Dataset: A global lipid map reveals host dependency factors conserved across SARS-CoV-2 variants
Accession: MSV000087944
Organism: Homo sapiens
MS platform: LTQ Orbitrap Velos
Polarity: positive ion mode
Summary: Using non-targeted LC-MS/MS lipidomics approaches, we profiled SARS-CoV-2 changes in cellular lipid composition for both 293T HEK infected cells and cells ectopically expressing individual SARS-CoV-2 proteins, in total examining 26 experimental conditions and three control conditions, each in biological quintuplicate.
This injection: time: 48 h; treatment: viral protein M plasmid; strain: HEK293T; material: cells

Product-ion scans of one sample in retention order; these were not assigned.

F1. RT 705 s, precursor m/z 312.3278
311.2590 4
311.3154 10
312.1787 1
312.2733 22
312.3278 100
312.3634 8

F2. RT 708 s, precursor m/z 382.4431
191.8930 1
382.4433 100

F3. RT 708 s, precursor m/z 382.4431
214.1725 16
281.1705 9
290.2867 15
301.2958 29
322.2523 14
323.3354 26
324.1985 15
338.3586 23
364.2068 100
365.2382 60

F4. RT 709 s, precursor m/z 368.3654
181.9641 11
229.0100 11
262.1926 11
286.1829 20
307.2865 11
309.3125 100
327.0928 18
333.2750 11
350.4203 58
351.3803 31

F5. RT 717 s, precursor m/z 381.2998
380.2625 1
380.2809 1
380.3154 2
380.3519 100
380.4378 1
381.2283 1
381.3001 59
381.3553 25
381.3909 1

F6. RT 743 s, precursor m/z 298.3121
297.2426 1
297.3317 1
298.1571 1
298.2568 12
298.3125 100
298.3398 3
298.3631 1
298.3715 1

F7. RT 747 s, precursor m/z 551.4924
109.1021 100
122.9540 86
187.0916 87
201.1601 90
269.3218 98
280.1682 85
398.0115 94
494.2095 88
506.2997 92
506.3651 99

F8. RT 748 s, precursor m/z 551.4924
199.1890 3
201.1390 2
365.0372 7
409.4960 17
475.3967 29
491.2842 5
493.4934 100
495.4204 8
515.3163 3
533.4354 6

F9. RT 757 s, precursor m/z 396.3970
100.9745 63
157.0653 62
161.8244 100
216.7895 63
224.2135 69
237.1296 57
254.8681 61
274.7134 61
342.1494 63
349.8044 59

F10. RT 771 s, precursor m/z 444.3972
211.0730 27
271.1166 30
311.2521 34
358.7722 49
382.3753 39
386.3826 53
409.2751 38
426.4228 100
427.2944 98
444.4023 28

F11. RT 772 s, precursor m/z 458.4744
212.2298 10
315.2514 3
366.4181 78
400.4676 2
440.5161 8
441.3413 100

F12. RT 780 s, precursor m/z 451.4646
195.2158 34
366.0659 26
369.1807 98
376.1718 34
391.1836 100
392.4489 53
393.2413 63
408.2856 27
432.8038 60
433.4414 87

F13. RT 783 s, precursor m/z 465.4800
171.1378 97
225.1479 41
296.3488 55
377.3710 35
383.2112 100
391.9016 35
397.2046 50
405.2240 72
407.3392 82
434.5043 34

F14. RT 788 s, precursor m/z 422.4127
267.2541 24
291.3353 28
316.1245 28
317.2220 26
336.9284 29
355.3299 22
363.3399 30
366.3242 23
404.4867 92
405.4380 100

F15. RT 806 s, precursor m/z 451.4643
281.2605 9
349.3341 11
352.1681 7
368.9225 18
383.1830 31
391.2356 34
393.1932 38
410.3390 16
433.3901 100
434.4381 13

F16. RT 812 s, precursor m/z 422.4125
168.9580 25
256.2296 16
268.1965 20
341.1585 19
357.2498 20
362.2439 14
364.3765 67
387.3644 21
404.3484 100
405.3499 73

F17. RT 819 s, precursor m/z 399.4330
93.9965 21
129.1056 19
130.8334 17
173.0528 20
199.0728 38
240.8472 19
338.3428 45
339.3471 100

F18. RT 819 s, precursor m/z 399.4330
199.1010 26
255.0682 32
273.3189 11
299.1327 100
311.3374 14
338.3488 18
339.3055 58
340.4236 16
381.3472 14
382.4534 10

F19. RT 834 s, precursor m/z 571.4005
272.2498 27
379.3640 26
436.9698 59
465.7720 57
489.1486 29
513.4195 26
548.6880 33
553.3473 58
554.3062 100
562.8726 37

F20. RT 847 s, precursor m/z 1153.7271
400.1548 20
520.4355 33
797.2208 27
825.5148 19
842.5969 20
1067.7805 26
1069.3562 79
1071.4835 100
1093.6266 27
1135.9062 31

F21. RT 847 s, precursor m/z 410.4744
338.1657 1
410.4744 100

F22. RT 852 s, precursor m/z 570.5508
121.0807 6
135.0229 10
149.1528 9
225.2167 39
254.2341 27
272.2635 100
328.3407 14
552.3502 13
553.3896 17
570.5504 7

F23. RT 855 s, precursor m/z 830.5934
570.6501 53
571.5494 79
623.5159 52
645.6278 100
743.4972 51
759.2538 22
770.9153 47
771.7421 88
772.5805 37
813.1807 26

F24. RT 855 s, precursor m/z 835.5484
95.0865 3
109.1020 2
120.9667 9
168.0278 21
225.2232 3
265.9829 1
266.0052 100
272.2985 3
570.5509 29
592.5317 4

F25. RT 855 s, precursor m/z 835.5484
265.9739 100
569.9433 5
570.5569 46
571.4659 2
592.6030 7
690.5320 22
737.6641 17
738.7149 2
748.5217 2
803.6429 2

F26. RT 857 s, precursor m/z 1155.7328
737.4824 37
978.9832 47
1010.5383 49
1015.3192 53
1026.6964 35
1069.1892 53
1095.5687 100
1102.0331 35
1124.0181 71
1137.8684 60

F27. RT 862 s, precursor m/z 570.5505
123.1336 5
135.0362 8
149.1107 6
225.1673 41
254.2893 21
272.2879 100
328.3256 8
496.5229 8
552.5648 4
553.4934 5

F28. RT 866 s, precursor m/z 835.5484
120.9667 11
168.0278 25
225.2222 3
266.0052 100
272.2984 4
570.5503 27
592.5306 6
640.4808 2
734.7397 2
788.3936 2

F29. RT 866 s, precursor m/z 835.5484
265.9218 100
546.3152 2
570.4858 49
592.5622 4
690.5534 21
737.6193 11
738.6508 2
753.1583 1
754.2761 2
817.6429 1

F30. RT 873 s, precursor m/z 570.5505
123.1182 5
135.0353 7
207.2503 8
225.2339 22
272.2638 100
328.3877 11
371.2880 8
552.0047 11
552.7422 14
553.5024 52

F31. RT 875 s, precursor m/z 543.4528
316.2086 12
317.2440 3
344.2787 16
345.2778 3
485.4346 1
525.3915 1
526.4792 1
543.4547 100

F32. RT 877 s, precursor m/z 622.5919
313.3447 3
503.5038 24
520.7949 10
521.5190 100
522.4482 2
564.4070 2
577.3565 2
604.6074 5
605.4747 3
613.4606 2

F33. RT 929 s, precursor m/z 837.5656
481.3234 14
534.4584 10
556.2201 13
650.6406 9
651.5860 18
652.5975 100
750.5576 11
777.5134 22
779.4817 24
819.4744 21

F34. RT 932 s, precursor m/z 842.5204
265.9572 100
577.5241 54
578.4086 2
599.5455 5
697.4362 22
741.4049 2
744.5228 12
745.6675 2
825.6238 1

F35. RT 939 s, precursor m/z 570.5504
121.0022 6
135.1248 11
137.1357 6
149.0552 6
207.1528 4
225.1667 39
254.3006 20
272.2969 100
496.5543 11
553.5361 5

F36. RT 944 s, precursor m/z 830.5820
266.1598 12
570.6703 34
571.6174 27
645.7253 16
743.5253 100
744.4627 20
749.4930 22
771.4114 35
772.6877 17
812.6824 56

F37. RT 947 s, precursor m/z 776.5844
184.0088 36
504.3194 45
522.2749 100
593.4922 2
717.3422 12
758.5215 6

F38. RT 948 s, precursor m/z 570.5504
121.0092 5
123.1581 5
135.0573 8
137.0586 5
149.0811 7
225.1825 45
254.2953 22
272.3181 100
328.3755 12
496.5492 13

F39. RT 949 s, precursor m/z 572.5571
136.0212 12
225.1198 45
226.1514 50
227.2276 14
254.2299 17
255.2150 19
272.2324 83
273.2293 100
274.2445 42
498.5697 16

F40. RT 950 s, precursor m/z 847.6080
221.9374 100
282.9877 99
284.0898 63
509.4142 44
648.5057 76
717.5121 36
746.5635 83
789.5855 96
791.4623 59
829.5056 99

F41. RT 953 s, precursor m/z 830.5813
265.9810 21
459.6956 12
565.4522 18
570.6356 87
571.6252 24
645.5883 16
743.4317 100
771.4698 15
772.6064 19
812.5246 78

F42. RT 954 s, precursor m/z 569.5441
121.1086 5
135.0314 10
153.0995 4
163.1515 5
207.2214 4
225.1978 49
253.3047 16
271.2594 100
327.2505 13
495.5540 7

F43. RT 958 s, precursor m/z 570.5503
135.0087 12
225.1211 56
226.1511 21
254.2613 23
255.2366 16
272.2621 100
273.2869 66
329.3620 13
497.5644 10
570.5519 13

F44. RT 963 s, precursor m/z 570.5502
121.0388 5
135.0857 9
137.1183 5
149.1769 6
225.1717 47
271.3147 6
272.2961 100
328.3312 10
496.5425 11
514.5673 5

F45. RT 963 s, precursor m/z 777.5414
110.0220 3
120.9668 12
184.0745 4
207.9994 100
225.2227 2
272.2981 2
448.2841 1
570.5509 27
592.5328 9
690.5104 2

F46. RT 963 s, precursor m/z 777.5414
184.0847 3
207.9306 100
461.3358 4
570.5573 78
592.5547 34
610.5582 4
678.7043 3
679.6028 33
690.5092 81
718.5918 3

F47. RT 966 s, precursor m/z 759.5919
146.9826 20
164.0086 6
184.0739 25
399.3600 100
496.4439 9
509.7830 6
518.4293 17
618.4597 21
642.4183 23
701.4989 19

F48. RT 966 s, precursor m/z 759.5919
184.0444 6
399.3303 94
572.7013 6
574.4900 9
618.5671 13
700.5894 20
701.5024 100
709.4877 3
715.7314 3
716.4440 15

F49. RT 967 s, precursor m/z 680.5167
184.0746 100
184.0990 1
184.1036 1
185.0782 28
186.0790 14

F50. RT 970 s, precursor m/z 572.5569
135.1413 11
137.1372 8
149.1587 7
150.1227 6
151.0883 7
225.1818 47
226.2015 40
273.3398 100
330.3998 9
497.6799 11

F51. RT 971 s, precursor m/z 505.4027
356.4336 15
376.9329 17
417.3606 20
445.4515 17
446.3973 15
463.3961 15
471.4763 18
487.5488 90
488.4313 100
496.9627 91

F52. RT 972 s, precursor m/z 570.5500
121.0270 6
123.0949 7
135.0719 11
149.1055 7
207.2612 5
225.1838 45
254.3005 18
272.3151 100
328.3104 13
496.5490 9

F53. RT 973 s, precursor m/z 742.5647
184.0200 100
514.2305 8
535.5014 10
570.4747 21
601.6510 14
618.5550 63
683.5649 7
684.5502 7
697.4423 8
724.4952 12

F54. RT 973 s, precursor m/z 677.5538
184.0744 100
185.0780 31
186.0783 15
238.0346 2
284.9235 2
332.2321 2
493.9926 2
558.3693 2
569.5071 2
595.3990 2

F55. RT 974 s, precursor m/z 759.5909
340.2213 8
548.4614 11
570.6663 14
573.8864 14
682.5468 10
701.3359 100
702.2576 21
740.6770 15
741.5231 15
742.5645 11

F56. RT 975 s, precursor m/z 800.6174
146.9826 48
184.0743 40
459.2483 6
460.2546 7
461.2563 11
595.4747 24
617.4569 100
712.4950 20
713.4921 38
741.4519 17

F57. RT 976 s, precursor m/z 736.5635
184.0902 52
450.1833 6
471.8364 6
551.5790 19
557.5592 6
595.4092 76
678.6259 69
718.5250 100
719.4758 19
736.5658 7

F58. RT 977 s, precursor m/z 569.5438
121.0636 16
134.9284 22
137.0739 10
172.2036 15
225.1134 100
254.2632 31
271.2064 78
272.2162 87
311.3711 12
514.5871 12

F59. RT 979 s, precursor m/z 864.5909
258.0362 43
607.5378 60
679.5828 41
705.4849 30
719.6152 21
723.5800 26
763.5670 21
804.0457 62
804.6573 100
846.9512 14

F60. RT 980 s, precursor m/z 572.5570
135.1222 11
225.1109 51
226.1643 39
227.2207 13
254.2747 22
255.2911 18
272.2165 86
273.2554 100
274.2408 42
498.5623 12

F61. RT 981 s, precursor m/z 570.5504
135.0886 10
225.1492 41
226.1642 19
254.2798 14
255.2698 8
272.2718 100
273.2690 51
328.2602 10
329.3033 8
497.4857 9

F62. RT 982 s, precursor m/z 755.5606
172.1697 3
184.0744 100
185.0780 15
272.2980 6
299.2582 5
312.9878 3
414.5027 3
514.4585 5
570.5503 71
642.7853 3

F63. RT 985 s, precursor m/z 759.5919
433.2321 100
447.4367 41
504.1990 36
574.5560 56
576.6684 35
618.6198 42
700.5580 76
701.6239 84
716.4830 49
741.5144 65

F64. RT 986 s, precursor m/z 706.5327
125.0006 1
184.0471 2
184.0503 2
184.0746 100
185.0782 28
186.0790 13

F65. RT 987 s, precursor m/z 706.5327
184.0340 100
185.0362 32
186.0478 14

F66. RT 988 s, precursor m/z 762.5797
183.9926 40
476.4045 9
522.3314 8
550.4216 20
563.5988 15
577.5186 65
621.4818 100
701.5532 6
704.5531 64
744.6726 7

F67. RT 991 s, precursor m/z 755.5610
95.0859 4
120.9665 4
184.0744 100
185.0779 12
207.0538 6
222.0150 17
225.2220 4
272.2987 4
346.3363 4
570.5509 53

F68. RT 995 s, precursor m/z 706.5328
125.0004 1
184.0469 1
184.0744 100
184.0982 1
185.0780 29
186.0787 12

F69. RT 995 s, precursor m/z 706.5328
184.0016 100
185.0150 31
186.0269 13

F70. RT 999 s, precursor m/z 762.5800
183.9960 17
563.6080 4
577.5680 15
621.4634 100
680.4953 5
702.7041 10
703.5381 21
704.6190 14
744.7507 4
747.5394 4

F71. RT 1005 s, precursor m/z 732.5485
184.0390 100
185.0396 26
186.0357 11
495.4520 1

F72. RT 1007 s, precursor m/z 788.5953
184.0315 12
343.2214 6
589.4517 4
603.5765 30
647.4813 21
728.5558 9
729.5400 11
730.5484 100
752.8781 7
770.7350 13

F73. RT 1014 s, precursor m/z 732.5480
165.9862 1
184.0087 100
185.0150 30
186.0078 12
478.2576 1

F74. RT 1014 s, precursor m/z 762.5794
104.1077 2
119.0865 2
131.0862 3
135.1170 3
184.0744 100
185.0778 4
237.2222 3
492.1432 2
612.5853 2
621.4901 25

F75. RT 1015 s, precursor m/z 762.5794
183.9814 10
399.2682 1
550.3625 1
577.4613 18
589.4412 1
603.5264 2
621.4178 100
704.4470 4
744.4672 4

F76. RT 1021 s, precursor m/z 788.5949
184.0766 15
577.4700 5
589.5878 5
603.5599 26
647.5363 12
706.4699 7
729.5939 7
730.5861 100
770.6055 10
771.6592 10

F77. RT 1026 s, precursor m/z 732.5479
184.0284 100
185.0466 27
186.0307 11
477.3809 1
482.3546 2
495.4521 1

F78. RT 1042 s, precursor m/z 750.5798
184.1121 15
392.2227 22
437.3254 11
565.5001 36
609.4468 71
691.5019 45
692.5941 100
707.5647 19
732.2974 15
733.4010 14

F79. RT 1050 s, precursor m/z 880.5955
184.0834 3
286.9354 9
597.4517 3
793.5090 100
794.5791 5
820.4669 18
821.6724 6
822.5663 9
862.4294 4
863.2421 4

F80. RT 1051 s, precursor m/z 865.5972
524.2752 11
579.6656 15
581.2625 10
582.2402 15
680.4478 100
778.5400 12
780.5929 32
783.6506 25
807.6586 14
847.6160 26

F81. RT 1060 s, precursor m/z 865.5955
553.4249 8
554.4249 4
679.5165 9
680.6728 100
740.6401 5
780.6682 7
788.5439 7
806.5714 8
833.4796 5
847.6873 15

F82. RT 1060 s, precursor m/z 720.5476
125.0004 2
184.0744 100
185.0780 25
186.0788 10
720.5464 8

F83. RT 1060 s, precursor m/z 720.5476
184.0082 100
184.9930 30
186.0097 11
596.4571 4
702.5718 4

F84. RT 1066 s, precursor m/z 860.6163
110.0212 4
120.9668 21
146.9818 4
207.9994 100
264.2699 8
283.0201 11
595.4769 5
603.5348 5
653.5540 15
675.5375 18

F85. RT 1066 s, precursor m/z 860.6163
207.8635 40
518.4351 20
603.5263 52
653.5451 40
674.4998 25
675.5236 100
772.4199 24
773.4725 71
778.6468 63
801.5243 24

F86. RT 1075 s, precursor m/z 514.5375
240.2514 11
422.5396 100
423.5270 20

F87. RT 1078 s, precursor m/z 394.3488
134.1312 7
144.0758 3
164.0020 3
284.2001 3
322.3143 31
323.3454 100
332.4069 3
348.0400 3
359.4344 3
376.4162 8

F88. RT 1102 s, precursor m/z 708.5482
125.0007 1
184.0745 100
184.0950 3
185.0781 27
186.0789 12
708.5494 1

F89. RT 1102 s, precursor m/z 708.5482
184.0210 100
185.0199 28
186.0397 12

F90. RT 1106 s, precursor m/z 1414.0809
706.5854 61
707.5641 100
708.5507 49
720.5725 8
721.5747 12
722.6511 6
889.6459 4
890.6392 6
891.7078 4
1355.1746 6

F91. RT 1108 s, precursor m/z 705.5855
91.9088 1
104.1082 2
184.0447 1
184.0743 100
185.0781 27
186.0787 12
226.0888 1
261.1513 1
376.9868 1

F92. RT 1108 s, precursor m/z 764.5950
184.0712 17
578.6638 2
579.6311 6
623.5272 100
706.5346 48
707.4501 2
733.9772 2
735.0031 2
746.6193 14
747.5322 1

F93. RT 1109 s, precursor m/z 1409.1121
685.6729 3
703.5445 60
704.6276 2
706.5259 81
717.6008 3
720.5662 9
886.7113 2
887.8025 3
889.5211 100
890.2660 2

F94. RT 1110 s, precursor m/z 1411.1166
703.5589 43
704.6316 72
705.6011 39
706.6389 41
707.6161 100
708.6019 43
889.0121 10
889.7679 57
890.6908 96
891.6548 75

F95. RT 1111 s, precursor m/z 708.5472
125.0004 1
184.0508 1
184.0744 100
185.0780 28
186.0788 13

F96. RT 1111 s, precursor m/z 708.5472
184.0566 100
185.0571 33
186.0668 13

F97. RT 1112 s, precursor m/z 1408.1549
686.7267 3
702.7724 7
703.6802 65
704.6282 100
705.6146 58
718.5879 4
885.7760 6
886.7351 37
887.6573 78
888.7388 53

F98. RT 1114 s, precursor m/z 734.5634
184.0189 100
185.0317 25
186.0392 11

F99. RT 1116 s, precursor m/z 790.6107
184.0161 48
262.1645 8
591.5702 10
604.6667 5
605.5734 47
610.5121 15
628.6338 5
649.5379 100
730.4550 4
732.5471 82

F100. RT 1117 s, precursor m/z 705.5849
125.0006 1
184.0745 100
184.1010 1
184.1034 2
185.0780 28
186.0788 12
